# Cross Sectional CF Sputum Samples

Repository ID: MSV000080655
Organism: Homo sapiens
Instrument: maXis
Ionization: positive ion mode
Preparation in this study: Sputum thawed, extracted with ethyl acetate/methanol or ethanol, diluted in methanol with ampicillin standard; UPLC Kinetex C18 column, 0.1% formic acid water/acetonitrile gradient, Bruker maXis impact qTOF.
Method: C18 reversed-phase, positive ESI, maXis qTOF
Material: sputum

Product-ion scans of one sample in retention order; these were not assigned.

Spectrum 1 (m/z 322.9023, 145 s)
110.072 100
225.099 20
129.104 18
232.144 18
165.047 16
222.100 16
84.083 16
120.078 16
311.199 15
111.074 15
185.167 15
231.120 15
130.093 14
239.118 14

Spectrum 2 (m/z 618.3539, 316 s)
231.168 100
185.163 44
86.098 40
213.161 38
503.254 26
110.070 17
326.236 17
232.172 17
344.262 14
132.104 14
259.105 14
337.099 13
121.086 12
289.190 12

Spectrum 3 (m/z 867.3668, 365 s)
453.165 100
454.168 31
455.166 25
437.189 7
485.224 6
86.098 5
132.082 5
211.759 5
136.078 4
228.134 4
216.156 4
235.104 4
581.758 4
226.087 4

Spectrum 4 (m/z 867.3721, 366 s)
453.167 100
454.169 24
455.166 13
456.171 7
437.190 6
256.128 4
305.120 3

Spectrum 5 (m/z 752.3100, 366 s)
437.192 100
438.194 31
439.196 13
337.107 6
515.078 5
246.147 5
518.296 5
719.846 5
533.150 5
267.121 5
595.872 5
293.142 5
226.117 5
165.011 5

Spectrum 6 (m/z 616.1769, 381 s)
616.176 100
557.162 66
614.179 13
558.164 12
498.145 7
559.153 5
338.268 4
120.068 4
439.222 4
193.084 4
534.436 4
556.163 4
131.852 4
479.357 4

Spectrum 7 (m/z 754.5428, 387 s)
754.545 100
382.270 67
260.195 35
147.113 28
495.354 23
268.227 21
496.353 19
228.134 15
129.101 14
87.059 14
239.212 13
468.368 13
347.174 12
146.986 12

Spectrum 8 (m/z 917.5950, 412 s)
480.306 100
339.290 42
438.297 40
481.308 29
462.297 28
439.302 26
482.257 24
340.294 19
518.315 8
482.306 7
463.301 6
482.347 6
284.298 6
419.256 6

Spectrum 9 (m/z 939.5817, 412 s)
502.290 100
460.280 29
503.292 22
497.346 12
461.283 10
480.315 9
459.253 8
482.257 8
524.279 8
483.263 8
498.350 7
438.287 7
544.337 7
496.342 6

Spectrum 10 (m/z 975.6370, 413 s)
496.336 100
497.341 30
518.319 26
438.299 24
482.257 21
535.350 19
544.329 17
441.241 16
502.292 15
136.099 15
174.041 15
520.316 14
104.106 14
650.283 14

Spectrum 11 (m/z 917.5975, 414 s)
482.359 100
480.306 77
482.262 54
438.296 48
481.310 39
339.290 33
439.304 28
104.107 26
463.294 21
462.295 20
483.365 19
483.260 16
460.277 15
544.339 14

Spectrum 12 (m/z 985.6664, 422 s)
522.356 100
523.359 58
184.072 23
486.296 20
544.337 16
508.312 12
524.369 12
120.097 11
395.226 10
229.159 10
144.091 10
619.323 10
485.270 9
104.110 9

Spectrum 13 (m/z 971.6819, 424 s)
508.374 100
509.375 33
508.274 24
509.282 16
530.364 12
510.367 9
531.346 9
104.107 9
471.290 9
464.311 8
506.330 8
504.352 6
544.327 6
143.114 6

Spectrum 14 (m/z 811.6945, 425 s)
184.074 100
530.362 40
339.288 32
274.097 23
524.760 22
570.343 22
486.740 21
759.060 19
148.120 19
614.892 18
249.155 17
246.180 17
376.144 17
488.307 17

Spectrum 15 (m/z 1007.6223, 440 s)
482.322 100
526.286 73
184.073 55
524.371 44
483.327 26
525.376 19
341.302 16
504.302 15
527.294 15
464.317 12
526.375 9
520.272 8
465.316 8
529.292 7

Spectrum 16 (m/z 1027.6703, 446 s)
546.350 100
487.272 38
524.375 34
547.358 31
548.356 18
200.144 15
614.396 13
840.530 12
503.246 12
69.090 11
912.156 11
364.410 10
526.369 10
527.277 10

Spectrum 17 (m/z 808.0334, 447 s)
546.353 100
547.348 52
184.076 37
104.107 26
524.367 22
358.152 16
487.277 16
548.362 14
204.095 14
508.351 13
601.363 13
227.111 13
464.082 12
509.365 12

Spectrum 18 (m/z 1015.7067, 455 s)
550.387 100
551.388 40
510.288 36
546.350 24
572.368 16
553.387 13
682.892 12
126.091 11
226.129 11
781.554 11
532.374 10
818.606 10
105.111 10
550.133 10

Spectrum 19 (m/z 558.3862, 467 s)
499.309 100
465.236 48
466.245 22
293.118 16
198.973 14
279.188 14
369.088 14
497.363 14
291.141 13
497.291 13
133.067 13
184.076 13
419.346 13
224.888 12

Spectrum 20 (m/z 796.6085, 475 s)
184.073 100
185.077 21
606.895 21
796.602 16
735.555 16
163.003 16
67.023 15
546.959 14
656.534 14
133.101 14
521.279 14
151.009 14
518.002 14
524.283 14

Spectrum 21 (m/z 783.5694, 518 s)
184.073 100
783.568 12
185.075 7
723.484 7
124.999 7
725.557 5
726.573 5
542.499 4
135.007 4
329.283 4
337.106 4
53.052 4
545.791 4
399.247 3

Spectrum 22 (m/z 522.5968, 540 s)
522.596 100
184.072 9
270.311 7
295.147 6
327.223 6
270.341 5
163.086 5
307.044 5
92.861 5
111.900 5
185.078 5
178.042 4
348.370 4
286.930 4

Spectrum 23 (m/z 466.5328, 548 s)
466.532 100
184.894 9
342.314 9
232.141 7
363.279 7
216.913 7
185.045 6
426.024 6
230.255 6
213.964 6
263.123 6
330.254 5
341.309 5
183.039 5

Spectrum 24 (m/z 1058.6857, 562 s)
572.523 100
573.522 38
554.513 19
314.272 12
878.687 12
556.514 11
264.264 11
272.293 11
816.579 10
366.131 10
555.524 10
726.557 10
536.516 10
416.738 9

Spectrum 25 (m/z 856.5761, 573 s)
856.575 100
184.071 50
185.079 9
185.108 7
388.286 7
279.228 7
305.973 7
792.603 7
371.012 7
85.059 6
290.176 6
388.211 6
641.242 6
51.054 6

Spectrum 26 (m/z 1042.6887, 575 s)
556.529 100
557.530 30
538.514 23
539.519 8
558.542 7
256.259 5
557.263 5
718.569 5
448.988 4
882.510 4
320.299 4
556.456 4
309.201 4
300.288 4

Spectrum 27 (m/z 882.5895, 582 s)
882.591 100
305.978 13
603.540 11
283.019 11
184.072 10
596.247 9
880.477 8
554.502 7
509.760 6
605.554 6
203.173 6
389.183 6
355.194 5
146.981 5

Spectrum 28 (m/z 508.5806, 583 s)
508.579 100
256.297 20
492.550 14
162.047 13
166.083 12
128.106 12
501.397 12
245.849 11
148.959 11
286.308 11
257.304 10
189.893 10
293.265 10
123.939 10

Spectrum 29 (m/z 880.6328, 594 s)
556.526 100
557.528 43
538.516 37
184.073 25
539.518 24
282.279 19
305.978 16
300.288 16
878.685 12
603.539 11
558.537 11
605.543 11
318.304 11
205.162 9

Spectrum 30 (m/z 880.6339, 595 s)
556.531 100
538.517 63
557.530 50
558.526 25
539.519 18
282.274 18
305.977 12
318.307 12
521.495 11
539.587 11
328.278 10
738.544 10
603.523 9
602.242 8
